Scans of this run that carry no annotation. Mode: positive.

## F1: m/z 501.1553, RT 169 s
143.000/10 | 165.942/11 | 205.113/11 | 217.081/11 | 221.087/8 | 234.968/11 | 235.792/13 | 240.121/9 | 267.759/12 | 281.141/8 | 283.164/14 | 295.993/8 | 299.141/11 | 300.151/10 | 317.022/8 | 324.020/8 | 333.039/14 | 339.114/9 | 365.145/9 | 376.073/14 | 385.440/9 | 412.910/13 | 423.259/12 | 467.939/10 | 473.111/8 | 486.675/12 | 498.265/15 | 501.157/100

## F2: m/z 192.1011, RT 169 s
83.116/18 | 120.961/31 | 129.069/38 | 135.052/18 | 143.999/32 | 164.071/29 | 167.982/45 | 173.089/31 | 181.073/29 | 184.105/4 | 190.176/11 | 192.102/100

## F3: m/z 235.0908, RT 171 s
169.049/35 | 170.060/29 | 176.082/36 | 177.005/27 | 193.044/46 | 214.925/33 | 215.077/30 | 233.079/100

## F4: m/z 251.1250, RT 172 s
97.070/27 | 98.084/25 | 106.066/7 | 115.955/10 | 140.073/30 | 194.094/35 | 215.138/40 | 231.097/22 | 232.033/26 | 249.108/30 | 249.145/61 | 251.127/100

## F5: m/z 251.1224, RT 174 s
116.082/66 | 119.051/91 | 193.964/69 | 215.988/16 | 227.952/24 | 232.082/91 | 233.120/100 | 249.111/67

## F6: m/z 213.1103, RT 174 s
94.037/43 | 104.016/63 | 106.041/38 | 107.048/54 | 108.084/67 | 126.155/25 | 138.966/36 | 160.116/39 | 167.067/40 | 180.071/38 | 186.109/58 | 192.122/57 | 195.124/44 | 197.106/42 | 213.111/100

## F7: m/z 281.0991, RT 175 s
123.014/100 | 154.989/55 | 161.102/80 | 183.908/69 | 190.080/28 | 202.046/52 | 217.078/47 | 221.075/56 | 226.153/56 | 227.040/52 | 241.855/41 | 251.075/78 | 263.102/80 | 263.145/44 | 265.138/61 | 266.143/75 | 279.119/84 | 279.166/61

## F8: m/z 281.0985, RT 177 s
115.055/91 | 135.045/93 | 144.949/68 | 145.169/80 | 152.922/70 | 163.020/30 | 164.117/57 | 168.889/91 | 177.127/96 | 180.935/14 | 188.178/23 | 203.037/100 | 219.068/86 | 221.078/61 | 223.086/86 | 223.905/96 | 243.001/75 | 263.092/80 | 265.135/93

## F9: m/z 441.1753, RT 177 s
162.907/9 | 223.095/56 | 225.148/72 | 240.122/49 | 241.137/81 | 257.125/68 | 263.077/81 | 265.134/47 | 273.136/70 | 279.123/56 | 288.880/23 | 294.908/51 | 303.106/100 | 315.098/61 | 381.096/56 | 389.213/28 | 402.865/9 | 410.983/75 | 438.191/49 | 439.162/88

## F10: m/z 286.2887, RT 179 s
80.886/34 | 97.099/100 | 103.080/46 | 105.068/66 | 111.116/12 | 112.075/52 | 137.060/77 | 149.129/66 | 181.047/72 | 191.188/69 | 193.103/23 | 203.052/46 | 203.105/43 | 220.765/48 | 241.017/45 | 244.107/54 | 245.075/63 | 258.093/58 | 271.032/66 | 271.114/32 | 284.284/17

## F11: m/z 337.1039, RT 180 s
118.960/22 | 165.090/20 | 195.102/20 | 204.951/8 | 223.098/20 | 223.140/18 | 232.925/25 | 251.129/24 | 252.136/20 | 273.137/22 | 295.066/22 | 305.088/9 | 317.072/16 | 317.157/15 | 321.307/14 | 337.106/100

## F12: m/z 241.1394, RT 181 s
101.061/16 | 105.035/30 | 121.009/22 | 130.046/23 | 137.133/25 | 139.931/3 | 142.068/21 | 151.075/18 | 153.090/30 | 197.128/24 | 201.972/25 | 215.068/22 | 220.990/3 | 222.181/21 | 223.130/21 | 223.170/19 | 225.115/25 | 239.089/21 | 239.129/22 | 241.138/100

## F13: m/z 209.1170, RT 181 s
95.047/81 | 95.084/62 | 113.065/92 | 141.088/85 | 145.059/72 | 151.097/60 | 153.050/77 | 154.074/89 | 156.985/62 | 162.058/89 | 191.138/81 | 193.125/100 | 207.093/92 | 207.142/62

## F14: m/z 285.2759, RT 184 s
99.045/46 | 105.076/63 | 125.065/45 | 153.055/35 | 153.136/55 | 167.067/38 | 198.018/53 | 207.076/54 | 209.071/38 | 209.146/40 | 210.045/34 | 213.119/54 | 222.130/49 | 227.070/35 | 230.169/49 | 234.145/44 | 235.221/11 | 257.234/19 | 266.136/48 | 267.169/20 | 269.194/40 | 283.150/100

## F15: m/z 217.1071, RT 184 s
102.013/9 | 113.964/60 | 171.118/29 | 173.060/87 | 180.945/64 | 183.091/65 | 184.143/65 | 198.116/100 | 199.030/56 | 199.106/24 | 215.088/98 | 215.138/89

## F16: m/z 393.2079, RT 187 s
137.035/31 | 152.050/22 | 161.051/21 | 183.118/21 | 187.085/14 | 221.105/18 | 229.065/28 | 280.161/21 | 281.138/25 | 291.072/30 | 302.161/24 | 311.898/21 | 318.203/24 | 339.195/21 | 345.170/24 | 357.658/17 | 391.099/14 | 391.198/23 | 393.209/100

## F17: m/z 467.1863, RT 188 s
100.111/13 | 106.029/14 | 122.060/14 | 134.907/12 | 153.132/15 | 176.116/13 | 225.022/13 | 225.053/12 | 225.076/15 | 239.132/8 | 248.104/11 | 250.079/12 | 257.071/11 | 257.093/14 | 266.149/12 | 283.137/12 | 284.169/9 | 295.076/11 | 313.090/13 | 314.112/15 | 317.068/11 | 328.843/15 | 365.956/9 | 402.190/7 | 411.916/12 | 456.259/10 | 465.239/14 | 467.189/100

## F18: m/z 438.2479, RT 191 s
143.081/75 | 185.154/98 | 196.034/84 | 207.205/74 | 233.077/75 | 238.118/74 | 246.064/74 | 253.960/100 | 267.158/70 | 281.145/84 | 295.880/81 | 303.080/84 | 303.141/74 | 306.163/75 | 327.703/74 | 329.106/68 | 347.110/82 | 355.042/79 | 356.183/75 | 357.394/81 | 372.181/84 | 400.236/70 | 415.494/77 | 423.199/81 | 424.172/89 | 424.209/74 | 431.438/93 | 435.134/75

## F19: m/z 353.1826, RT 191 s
105.078/69 | 109.117/62 | 137.056/63 | 201.020/47 | 211.125/51 | 235.994/32 | 249.120/56 | 271.186/60 | 274.035/75 | 281.014/75 | 292.082/100 | 293.103/50 | 294.898/50 | 310.095/75 | 311.090/72 | 320.095/82 | 347.107/34 | 351.139/93 | 351.216/50

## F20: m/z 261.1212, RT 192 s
85.871/33 | 112.995/18 | 117.920/42 | 123.109/43 | 127.074/34 | 179.111/51 | 183.107/55 | 189.116/7 | 192.823/40 | 203.151/23 | 205.926/53 | 210.270/100 | 219.035/33 | 219.073/51 | 219.935/64 | 220.992/50 | 221.025/37 | 225.106/33 | 229.991/36 | 242.182/45 | 243.125/54 | 243.165/47 | 251.779/7 | 255.068/41 | 259.015/21 | 259.060/27

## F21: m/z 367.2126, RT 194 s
123.041/24 | 148.039/25 | 151.001/23 | 161.054/25 | 162.068/25 | 166.846/16 | 186.878/17 | 194.038/8 | 195.032/13 | 214.091/15 | 223.107/22 | 234.121/59 | 237.112/25 | 242.152/37 | 243.110/14 | 246.067/25 | 253.088/28 | 288.082/25 | 291.908/13 | 317.054/30 | 333.206/31 | 345.122/14 | 349.164/16 | 350.173/30 | 365.135/100 | 365.203/23 | 367.210/80

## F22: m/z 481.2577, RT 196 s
109.024/30 | 122.034/29 | 137.057/43 | 201.004/25 | 203.841/23 | 210.074/22 | 234.069/22 | 238.001/22 | 245.122/20 | 267.153/33 | 269.083/24 | 269.151/22 | 281.132/20 | 283.104/23 | 295.873/27 | 297.128/23 | 307.143/22 | 315.124/21 | 316.130/23 | 327.132/30 | 385.155/25 | 399.000/23 | 399.664/33 | 421.174/25 | 431.716/23 | 433.160/20 | 443.125/25 | 481.260/100

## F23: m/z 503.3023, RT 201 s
89.059/26 | 132.174/27 | 133.086/64 | 149.068/45 | 151.045/30 | 161.056/30 | 163.058/33 | 174.057/39 | 181.042/34 | 191.078/24 | 191.133/35 | 191.981/35 | 207.027/29 | 209.158/100 | 217.081/31 | 249.108/27 | 261.110/36 | 265.072/36 | 268.156/24 | 303.127/26 | 308.088/28 | 316.016/38 | 344.091/27 | 362.109/37 | 386.054/28 | 485.135/37 | 501.232/24 | 503.297/25

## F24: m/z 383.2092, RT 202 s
124.993/92 | 163.035/69 | 175.035/78 | 184.854/84 | 193.113/63 | 193.149/98 | 198.127/90 | 217.154/65 | 219.100/61 | 223.089/86 | 232.118/86 | 249.114/59 | 258.083/61 | 279.059/92 | 293.140/71 | 295.205/100 | 307.135/65 | 313.199/26 | 322.017/98 | 326.177/90 | 347.158/78 | 363.143/71 | 365.193/67 | 380.237/92 | 381.087/55 | 381.138/49 | 381.195/59 | 381.211/96

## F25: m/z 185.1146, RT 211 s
105.080/9 | 107.867/11 | 125.990/7 | 140.996/11 | 141.960/7 | 145.126/10 | 163.111/7 | 163.134/3 | 167.145/8 | 183.096/6 | 183.134/8 | 185.115/100

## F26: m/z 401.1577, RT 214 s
135.045/42 | 157.015/43 | 163.083/47 | 175.061/47 | 185.086/44 | 185.115/88 | 205.064/46 | 213.140/54 | 222.029/49 | 249.108/47 | 251.116/51 | 252.136/54 | 259.059/54 | 264.097/45 | 271.094/47 | 272.146/62 | 282.099/42 | 293.089/49 | 312.090/43 | 321.856/42 | 330.110/46 | 331.116/89 | 351.114/48 | 377.080/51 | 383.146/64 | 399.195/100 | 399.235/43 | 401.158/55

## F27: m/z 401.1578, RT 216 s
123.837/34 | 135.036/37 | 159.087/35 | 167.070/44 | 206.089/59 | 217.081/80 | 220.085/37 | 231.106/52 | 236.047/35 | 238.081/43 | 248.267/34 | 266.104/42 | 268.098/35 | 270.103/44 | 272.152/100 | 278.053/40 | 293.078/37 | 310.119/46 | 343.177/44 | 349.890/39 | 367.208/36 | 371.682/35 | 381.225/35 | 383.151/56 | 399.143/35 | 399.208/35 | 399.232/64 | 401.164/69

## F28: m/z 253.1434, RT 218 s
117.996/76 | 123.041/64 | 126.073/65 | 127.080/61 | 130.078/67 | 156.096/29 | 169.119/58 | 180.887/91 | 188.954/64 | 207.105/61 | 211.088/55 | 214.916/21 | 217.028/56 | 221.158/59 | 231.131/8 | 234.157/70 | 235.109/38 | 235.139/41 | 236.163/58 | 237.170/100 | 249.099/62 | 251.038/45 | 251.075/15 | 251.121/71 | 251.155/64

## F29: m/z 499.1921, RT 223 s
109.021/8 | 124.052/9 | 139.041/8 | 149.060/8 | 151.040/15 | 169.054/10 | 174.895/7 | 198.116/8 | 219.106/9 | 223.068/8 | 230.266/10 | 267.153/14 | 269.128/7 | 279.112/8 | 314.084/9 | 325.915/9 | 341.147/7 | 415.076/9 | 433.277/8 | 437.670/8 | 463.176/11 | 483.252/8 | 488.283/9 | 494.757/9 | 496.298/8 | 497.175/13 | 497.254/14 | 499.192/100

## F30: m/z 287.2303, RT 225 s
130.944/45 | 165.133/52 | 180.010/62 | 183.954/61 | 183.989/40 | 184.037/56 | 184.168/100 | 185.019/11 | 185.073/23 | 185.174/41 | 192.116/41 | 205.121/27 | 211.069/47 | 215.193/35 | 217.054/53 | 225.103/45 | 245.116/27 | 250.221/63 | 251.119/55 | 253.098/52 | 253.988/14 | 255.122/41 | 267.179/41 | 267.700/11 | 267.811/18 | 277.111/36 | 285.123/29 | 285.278/38

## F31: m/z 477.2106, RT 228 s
81.885/19 | 100.934/27 | 105.078/19 | 113.099/26 | 123.045/20 | 127.038/22 | 159.075/18 | 169.052/26 | 172.059/21 | 182.072/27 | 186.791/19 | 199.078/18 | 209.069/27 | 234.091/20 | 246.105/19 | 249.090/21 | 253.127/20 | 267.157/19 | 278.704/21 | 279.141/100 | 280.145/39 | 288.961/19 | 297.149/60 | 298.153/24 | 299.160/19 | 315.150/35 | 371.161/20 | 474.694/20

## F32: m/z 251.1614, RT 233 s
97.025/23 | 110.919/15 | 115.031/22 | 138.038/34 | 145.100/8 | 147.118/25 | 149.837/4 | 159.117/20 | 163.116/28 | 171.058/15 | 175.111/25 | 191.102/28 | 199.156/19 | 203.991/23 | 217.122/18 | 229.080/9 | 233.132/27 | 234.965/22 | 249.114/18 | 249.145/28 | 251.162/100

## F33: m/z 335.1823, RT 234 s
85.937/16 | 122.873/8 | 125.004/19 | 134.867/4 | 167.106/12 | 172.061/19 | 181.044/27 | 182.916/17 | 186.073/52 | 217.104/26 | 231.133/29 | 273.097/22 | 277.114/17 | 279.132/8 | 301.096/10 | 301.148/14 | 304.775/3 | 306.239/35 | 315.161/27 | 333.173/17 | 333.271/8 | 335.179/100

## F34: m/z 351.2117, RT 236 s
175.069/11 | 177.055/12 | 183.110/12 | 196.818/4 | 207.079/8 | 207.858/7 | 235.086/21 | 237.111/12 | 239.881/6 | 240.269/10 | 277.101/13 | 277.131/9 | 277.320/9 | 278.109/10 | 286.162/11 | 292.153/6 | 293.126/13 | 305.234/8 | 308.256/14 | 312.045/13 | 315.196/7 | 320.301/6 | 331.175/13 | 335.185/13 | 349.173/20 | 349.190/15 | 349.223/7 | 351.212/100

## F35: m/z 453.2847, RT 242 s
133.055/17 | 145.066/20 | 169.080/19 | 193.102/17 | 199.106/20 | 205.036/23 | 217.131/17 | 221.140/25 | 226.054/20 | 259.089/18 | 281.091/15 | 297.148/17 | 303.082/15 | 342.328/19 | 343.125/23 | 357.229/25 | 402.098/15 | 417.273/20 | 418.270/18 | 433.250/21 | 434.121/20 | 435.811/22 | 443.804/16 | 447.248/17 | 450.204/20 | 450.986/18 | 451.266/97 | 453.279/100

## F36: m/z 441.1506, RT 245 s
120.104/21 | 158.067/27 | 183.091/24 | 203.083/24 | 206.132/24 | 209.074/27 | 211.096/39 | 211.134/27 | 226.066/29 | 248.998/24 | 267.145/32 | 281.181/23 | 293.079/25 | 301.065/27 | 319.020/24 | 351.026/24 | 351.671/23 | 353.147/24 | 361.227/27 | 373.153/27 | 381.146/21 | 395.199/25 | 403.200/21 | 421.136/39 | 423.205/32 | 438.261/30 | 439.215/30 | 441.146/100

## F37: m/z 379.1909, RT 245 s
117.057/82 | 123.036/82 | 133.096/67 | 163.012/65 | 163.877/62 | 179.060/70 | 180.090/73 | 187.112/60 | 221.096/63 | 235.139/43 | 241.078/37 | 252.193/90 | 263.138/75 | 265.189/45 | 277.154/63 | 297.069/53 | 319.148/57 | 340.016/60 | 343.191/47 | 353.054/77 | 360.214/73 | 361.189/100 | 361.235/57 | 363.220/52 | 371.662/62 | 377.205/55 | 377.231/67 | 377.274/57

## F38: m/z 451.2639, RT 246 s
123.041/26 | 129.047/25 | 130.009/28 | 133.066/27 | 137.025/27 | 143.093/18 | 145.124/23 | 159.057/19 | 169.054/24 | 221.126/29 | 225.115/19 | 243.924/22 | 264.120/18 | 279.146/27 | 335.783/24 | 343.095/23 | 353.177/18 | 391.107/28 | 393.066/38 | 409.133/21 | 409.210/19 | 413.233/21 | 431.149/24 | 431.182/21 | 445.033/27 | 449.206/23 | 449.249/72 | 451.263/100

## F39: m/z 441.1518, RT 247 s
102.066/9 | 122.948/10 | 129.053/12 | 141.869/15 | 143.107/12 | 155.096/12 | 161.997/10 | 184.081/11 | 185.162/16 | 207.102/10 | 208.128/14 | 235.127/10 | 245.078/9 | 273.215/11 | 279.086/11 | 285.100/10 | 289.150/10 | 294.748/14 | 329.092/10 | 332.883/12 | 360.316/11 | 361.197/11 | 398.026/11 | 409.093/11 | 421.220/10 | 426.249/10 | 439.262/15 | 441.150/100

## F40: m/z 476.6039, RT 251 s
106.076/61 | 133.066/68 | 133.089/77 | 180.079/59 | 199.127/80 | 207.047/63 | 208.051/52 | 221.140/69 | 235.823/100 | 243.161/52 | 245.078/65 | 258.986/55 | 263.125/52 | 263.151/52 | 265.153/63 | 274.170/60 | 287.109/67 | 287.177/60 | 299.162/59 | 309.186/84 | 353.207/57 | 367.282/55 | 385.206/55 | 412.247/67 | 417.212/56 | 419.765/69 | 473.817/68 | 474.220/67

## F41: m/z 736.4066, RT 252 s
105.033/54 | 120.094/57 | 163.819/59 | 242.087/55 | 259.127/56 | 264.153/55 | 295.261/54 | 300.068/62 | 349.194/54 | 351.224/54 | 391.177/67 | 422.048/52 | 425.219/78 | 431.199/63 | 484.864/55 | 505.251/63 | 505.287/73 | 523.697/100 | 654.230/59 | 661.633/57 | 690.529/91 | 719.925/79 | 727.717/81 | 733.400/59 | 733.937/54 | 734.087/55 | 734.339/76 | 734.463/55

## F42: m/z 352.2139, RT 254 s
111.047/52 | 118.130/28 | 118.971/16 | 171.092/79 | 173.060/100 | 199.106/61 | 202.094/62 | 211.119/77 | 238.859/26 | 242.044/72 | 243.815/56 | 244.798/15 | 266.084/46 | 272.827/74 | 277.217/89 | 279.276/70 | 290.112/84 | 294.119/61 | 299.196/41 | 317.075/61 | 332.172/59 | 333.203/61 | 339.114/62 | 350.142/64 | 350.196/56 | 350.229/54

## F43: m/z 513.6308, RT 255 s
153.063/38 | 188.105/55 | 205.050/40 | 228.978/33 | 232.124/42 | 242.772/39 | 254.140/46 | 263.099/39 | 268.068/32 | 276.171/40 | 298.175/34 | 304.081/48 | 309.193/35 | 315.126/33 | 321.143/36 | 331.139/35 | 341.166/32 | 345.226/36 | 366.207/35 | 394.243/41 | 440.172/33 | 456.655/37 | 488.174/33 | 493.182/35 | 493.318/40 | 511.210/67 | 511.321/100 | 511.612/53

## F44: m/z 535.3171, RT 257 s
159.101/53 | 177.120/100 | 199.123/63 | 211.053/59 | 221.133/63 | 236.132/48 | 243.143/65 | 265.146/57 | 277.144/57 | 280.174/64 | 283.090/52 | 306.097/49 | 309.134/50 | 309.193/47 | 323.888/55 | 333.112/52 | 349.190/56 | 353.200/53 | 366.150/50 | 372.215/60 | 381.146/60 | 451.210/50 | 486.241/56 | 510.144/51 | 519.283/55 | 520.976/48 | 533.140/58 | 533.276/52

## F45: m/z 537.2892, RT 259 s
118.141/26 | 173.134/24 | 200.183/30 | 235.090/30 | 253.845/29 | 262.973/25 | 279.147/36 | 285.150/31 | 287.099/53 | 287.133/24 | 297.124/28 | 324.128/24 | 330.234/25 | 359.126/34 | 372.158/29 | 383.208/30 | 384.148/29 | 384.433/24 | 394.203/29 | 429.679/24 | 487.110/24 | 489.335/34 | 495.306/36 | 517.271/27 | 534.290/31 | 535.323/64 | 535.749/33 | 537.290/100

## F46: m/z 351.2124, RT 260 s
109.078/4 | 113.046/4 | 124.058/3 | 147.079/4 | 153.122/3 | 176.793/4 | 181.798/4 | 193.064/4 | 193.125/3 | 195.917/4 | 221.123/3 | 225.109/5 | 233.777/5 | 239.995/4 | 249.922/4 | 251.122/3 | 261.127/4 | 271.324/4 | 277.184/4 | 279.948/4 | 287.194/4 | 316.186/3 | 317.139/4 | 333.355/3 | 335.233/4 | 349.198/14 | 349.228/3 | 351.214/100

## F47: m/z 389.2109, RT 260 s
107.915/55 | 157.103/53 | 160.131/54 | 167.031/47 | 181.052/48 | 205.140/54 | 206.080/48 | 207.105/45 | 213.102/46 | 221.066/43 | 231.125/59 | 245.119/61 | 249.164/48 | 272.926/70 | 278.156/47 | 279.116/53 | 279.176/78 | 289.177/42 | 331.171/57 | 353.233/75 | 358.117/51 | 360.188/57 | 362.287/47 | 369.199/67 | 373.223/48 | 374.234/57 | 387.198/100 | 387.241/81

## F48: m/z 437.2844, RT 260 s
135.080/12 | 145.104/14 | 145.841/12 | 161.140/16 | 163.065/12 | 188.110/14 | 205.047/13 | 223.116/13 | 249.142/10 | 259.980/14 | 262.141/17 | 267.153/16 | 268.035/16 | 326.059/16 | 335.105/14 | 374.704/15 | 381.224/11 | 382.235/13 | 392.127/11 | 392.967/11 | 402.250/12 | 417.238/19 | 419.243/12 | 434.287/11 | 434.748/17 | 435.230/35 | 435.268/34 | 437.289/100

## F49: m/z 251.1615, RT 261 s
90.037/35 | 108.082/30 | 113.061/27 | 115.962/34 | 121.981/4 | 147.027/24 | 148.102/30 | 151.153/42 | 160.070/24 | 172.043/21 | 195.102/33 | 207.105/28 | 219.218/16 | 229.922/36 | 232.073/30 | 235.142/24 | 249.149/26 | 251.158/100

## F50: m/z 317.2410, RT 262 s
84.053/11 | 84.119/13 | 95.080/14 | 109.101/19 | 125.058/32 | 128.063/18 | 149.058/29 | 153.124/22 | 172.101/7 | 173.008/21 | 176.098/19 | 186.930/13 | 198.187/100 | 198.924/7 | 199.190/27 | 205.126/27 | 220.765/11 | 261.887/25 | 294.195/12 | 317.244/41

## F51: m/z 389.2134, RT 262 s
103.003/14 | 143.121/17 | 149.027/17 | 155.074/19 | 199.120/24 | 203.131/25 | 212.081/18 | 213.115/16 | 217.093/26 | 227.124/25 | 236.079/15 | 246.139/21 | 248.013/24 | 266.091/20 | 291.110/16 | 297.182/22 | 312.946/22 | 316.137/18 | 330.013/23 | 331.226/15 | 355.208/21 | 356.214/15 | 369.215/16 | 373.225/23 | 376.181/19 | 387.193/15 | 387.234/19 | 389.212/100

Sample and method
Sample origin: Homo sapiens
Instrument: maXis
Preparation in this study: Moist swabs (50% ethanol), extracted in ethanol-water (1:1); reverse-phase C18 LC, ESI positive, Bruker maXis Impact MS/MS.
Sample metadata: material: skin swab; clinical group: healthy; extract: ethanol-water (1:1); method: electrospray ionization (positive), C18 reverse phase, maXis Impact
Project: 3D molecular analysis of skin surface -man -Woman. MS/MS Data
